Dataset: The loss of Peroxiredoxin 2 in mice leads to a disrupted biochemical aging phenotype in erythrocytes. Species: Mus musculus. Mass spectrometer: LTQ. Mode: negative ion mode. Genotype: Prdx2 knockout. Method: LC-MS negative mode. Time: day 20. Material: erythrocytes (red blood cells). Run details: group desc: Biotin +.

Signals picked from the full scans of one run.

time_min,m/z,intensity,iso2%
2.06,426.9,2.7e3,-
2.06,250.1,1.6e3,-
2.07,350.6,1.6e3,-
2.08,328.7,2.0e3,-
2.08,246.9,1.3e3,-
2.09,372.8,2.0e3,-
2.09,330.6,1.8e3,-
2.11,327.2,1.4e3,-
2.12,315.0,1.3e3,-
2.14,253.1,1.3e4,-
2.14,439.3,1.2e4,7
2.14,292.0,7.0e3,-
2.14,939.4,2.7e3,-
2.14,192.1,2.2e3,-
2.14,246.1,2.2e3,-
2.14,276.2,2.0e3,-
2.14,326.9,1.6e3,-
2.14,478.3,1.5e3,-
2.14,503.2,1.4e3,-
2.14,300.2,1.3e3,-
2.15,624.5,1.4e4,-
2.15,625.0,1.3e4,-
2.15,291.9,6.4e3,-
2.15,415.2,5.0e3,-
2.15,647.6,3.8e3,-
2.15,270.1,3.4e3,-
2.15,834.8,2.7e3,-
2.15,244.3,2.7e3,-
2.15,623.1,1.6e3,-
2.15,427.3,1.6e3,-
2.15,206.2,4.4e3,-
2.15,455.2,2.3e3,-
2.15,940.0,2.3e3,-
2.15,363.1,1.4e3,-
2.16,252.4,3.0e3,-
2.16,438.3,2.6e3,-
2.16,646.7,2.3e3,-
2.16,291.1,2.3e3,-
2.16,670.3,1.8e3,-
2.16,339.2,1.6e3,-
